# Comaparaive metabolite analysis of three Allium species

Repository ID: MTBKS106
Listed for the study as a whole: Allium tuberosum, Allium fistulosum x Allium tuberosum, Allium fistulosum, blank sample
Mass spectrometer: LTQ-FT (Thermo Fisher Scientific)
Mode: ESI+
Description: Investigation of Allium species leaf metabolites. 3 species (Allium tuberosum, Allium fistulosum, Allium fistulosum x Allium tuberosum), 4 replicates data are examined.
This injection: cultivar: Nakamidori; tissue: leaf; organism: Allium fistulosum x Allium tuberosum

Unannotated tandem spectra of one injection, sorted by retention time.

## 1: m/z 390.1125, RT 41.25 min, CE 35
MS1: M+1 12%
strong at m/z 164.110	308.114	346.141	372.250	376.004.
medium at m/z 165.057	300.092	302.104	319.248	321.911	324.392	336.301	344.872	347.081	349.102	352.663	362.125	374.960.

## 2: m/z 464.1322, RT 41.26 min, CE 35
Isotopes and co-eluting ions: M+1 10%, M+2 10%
strong at m/z 267.127	268.158.
medium at m/z 193.055	194.135	195.057	209.140	244.090	269.085	441.257	445.455	448.680	454.403.
weak at m/z 208.089	210.977	249.186	401.786	422.320	432.842.

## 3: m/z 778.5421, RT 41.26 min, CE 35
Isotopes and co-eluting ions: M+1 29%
strong at m/z 332.119	500.329	509.720	644.836	759.242	760.210	762.864.
medium at m/z 229.085	352.259	448.002	518.083	541.120	553.893	556.878	616.117	639.385	649.510	719.836.

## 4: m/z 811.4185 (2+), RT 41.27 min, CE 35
strong at m/z 736.614.
medium at m/z 666.098	679.844	680.567	722.701	737.536	788.086	1164.517	1165.506.
weak at m/z 681.535	727.731	789.091	793.683	801.666	1065.506	1166.498	1221.594	1222.537.

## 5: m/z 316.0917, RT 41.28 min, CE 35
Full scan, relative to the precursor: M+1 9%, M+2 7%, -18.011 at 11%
strong at m/z 260.889	273.342	298.271	307.032.
medium at m/z 177.076	218.012	241.204	242.260	244.252	248.148	270.254	272.726	275.820	278.832	286.133	287.084	302.794.
weak at m/z 204.011.

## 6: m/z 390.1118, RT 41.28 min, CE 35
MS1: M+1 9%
strong at m/z 228.142	308.107	319.146	346.048	371.394	372.461	375.066.
medium at m/z 164.050	282.209	327.878	331.041	335.145	344.169	349.121	362.168	363.208	375.951	381.137.

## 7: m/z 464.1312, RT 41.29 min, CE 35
strong at m/z 195.011	209.139	251.224	267.113	268.155	428.187	445.437	446.454.
medium at m/z 207.182	208.262	293.208	308.280	325.357	378.185	429.006	432.269	449.246	455.336.

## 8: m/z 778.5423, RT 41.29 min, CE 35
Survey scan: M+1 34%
strong at m/z 683.634	744.951	755.477	759.817	760.650.
medium at m/z 447.996	500.284	505.133	522.245	556.994	593.634	595.507	632.967	643.032	650.232	735.386	742.571	751.676.

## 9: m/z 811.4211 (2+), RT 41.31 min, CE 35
strong at m/z 680.080	736.620.
medium at m/z 722.625	737.592	788.106	1164.523.
weak at m/z 665.816	666.633	681.029	727.716	789.042	793.183	802.077	1065.446	1066.464	1165.488	1221.536	1222.618.

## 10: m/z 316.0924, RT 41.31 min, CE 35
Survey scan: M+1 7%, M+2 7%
strong at m/z 260.903	273.166	279.190	298.314.
medium at m/z 189.175	222.183	242.140	250.292	272.103	278.177	280.165	288.123	293.097	294.912	306.903.
weak at m/z 216.265	230.156	257.257.

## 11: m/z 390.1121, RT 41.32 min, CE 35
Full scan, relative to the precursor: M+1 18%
strong at m/z 228.202	308.081	372.419.
medium at m/z 164.043	300.002	308.875	319.085	331.321	345.971	349.116	362.333	369.365	371.376	375.082	375.917.
weak at m/z 149.088	305.264	320.331.

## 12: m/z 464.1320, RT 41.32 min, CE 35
strong at m/z 193.128	195.081	209.147	267.164	323.930	445.280	446.279	449.008.
medium at m/z 208.183	268.166	382.899	408.274	434.377	438.710	440.806	442.695	454.924	456.242.

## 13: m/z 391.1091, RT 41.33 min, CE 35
strong at m/z 279.218	341.217	347.775	372.460	373.331	374.754	375.895	382.884.
medium at m/z 165.062	229.216	300.921	320.297	333.163	350.248	355.110	359.146	365.901	377.055.

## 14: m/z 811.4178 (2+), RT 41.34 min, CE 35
strong at m/z 680.078	736.597.
medium at m/z 666.015	680.958	722.629	737.590	788.150	1164.546	1165.565.
weak at m/z 667.055	728.013	793.354	794.241	801.650	1065.532	1066.583	1221.552	1222.581.

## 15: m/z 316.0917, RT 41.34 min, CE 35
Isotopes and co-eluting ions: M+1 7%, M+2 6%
strong at m/z 260.955	298.321.
medium at m/z 273.039	280.220	294.206	300.869	306.363.
weak at m/z 115.982	153.017	217.273	247.914	259.034	269.120	271.198	272.142	275.218	282.746	292.083.

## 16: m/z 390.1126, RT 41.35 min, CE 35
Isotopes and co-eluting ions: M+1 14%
strong at m/z 165.204	228.118	307.944	346.195	371.138	375.133.
medium at m/z 164.188	251.275	253.296	316.964	319.176	348.731	354.168	362.442	372.280	373.137	376.109.
weak at m/z 267.233.

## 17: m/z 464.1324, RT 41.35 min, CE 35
strong at m/z 193.104	195.248	208.990	357.662	372.127	419.665	423.216	445.363	446.379	448.921	454.872.
medium at m/z 343.242	344.692	373.967	414.989	417.806	431.811	443.160.

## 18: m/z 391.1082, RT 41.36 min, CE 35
strong at m/z 248.972	303.306	334.961	341.271	353.096	355.102	363.137	364.085	365.979	372.384	373.364	375.115	375.936.
medium at m/z 165.128	309.065	349.425	350.026	381.779.

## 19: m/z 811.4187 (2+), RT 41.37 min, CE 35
strong at m/z 679.870	680.549	736.371	737.061.
medium at m/z 666.095	722.665	788.098	793.195	1065.514	1164.526	1165.548.
weak at m/z 727.936	789.089	794.110	801.723	1066.466	1221.538	1222.547.

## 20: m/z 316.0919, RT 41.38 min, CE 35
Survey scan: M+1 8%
strong at m/z 254.233	261.092	273.013	279.287	288.946.
medium at m/z 119.029	144.979	172.940	201.206	218.028	243.134	246.219	257.097	271.830	274.892	281.151	293.039	301.231.

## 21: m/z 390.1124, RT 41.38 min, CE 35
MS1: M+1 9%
strong at m/z 164.173	228.121	308.031	322.033	333.967	345.969	362.143	372.235	375.114.
medium at m/z 137.967	316.195	318.028	319.224	334.930	341.114	371.245	373.980	375.968.

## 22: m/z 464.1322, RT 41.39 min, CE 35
strong at m/z 195.077	209.167	211.018	418.076	428.064	434.104	440.963	445.470	446.436	448.793.
medium at m/z 192.868	267.225	268.282	352.309	368.261	422.834	443.312	454.971.

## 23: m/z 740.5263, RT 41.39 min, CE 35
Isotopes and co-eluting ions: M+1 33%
strong at m/z 599.403.

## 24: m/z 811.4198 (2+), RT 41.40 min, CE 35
strong at m/z 679.818	680.512	736.304	737.041	788.082.
medium at m/z 666.076	722.627	793.261	1065.489	1164.567	1165.516	1221.558.
weak at m/z 728.122	788.988	794.170	801.989	1066.472	1222.590.

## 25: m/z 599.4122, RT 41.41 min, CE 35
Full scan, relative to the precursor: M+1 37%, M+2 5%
strong at m/z 221.114	391.352	507.334	581.359.
medium at m/z 203.157	247.255	299.321	419.363	427.454.
weak at m/z 209.258	211.166	281.301	287.256	327.277	365.421	426.830	453.415	563.483.

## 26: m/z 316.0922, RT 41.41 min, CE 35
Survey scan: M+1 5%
strong at m/z 226.236	258.011	260.933	273.119	275.045	298.363.
medium at m/z 106.078	206.830	246.016	269.183	278.850	280.055	283.173	284.788	286.345	288.104	295.809	307.669.

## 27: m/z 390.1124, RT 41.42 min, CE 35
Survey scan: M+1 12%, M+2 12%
strong at m/z 308.065	371.329	372.405	374.304	375.033	376.030.
medium at m/z 165.196	228.082	257.753	321.893	333.682	346.164	347.675	349.055	353.815	361.020	381.959	384.980.

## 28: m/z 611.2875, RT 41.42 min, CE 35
strong at m/z 397.268	398.278	448.216	449.255	578.207.
medium at m/z 195.089	366.258	399.227	437.143	450.197.
weak at m/z 196.155	236.117	365.345	368.243	369.139	436.138	579.341	593.235.

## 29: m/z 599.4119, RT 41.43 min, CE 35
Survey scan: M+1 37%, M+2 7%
strong at m/z 221.213	391.294	507.319.
medium at m/z 203.227	247.117	299.251	427.285	581.441.
weak at m/z 181.172	207.252	209.258	287.296	325.130	365.336	373.350	419.312	453.362	563.366.

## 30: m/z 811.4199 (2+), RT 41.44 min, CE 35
strong at m/z 680.082	736.574.
medium at m/z 666.058	722.652	737.584	788.125	1164.551	1165.537.
weak at m/z 680.990	789.036	793.188	794.215	801.789	994.528	1065.529	1066.555	1221.520	1222.584.
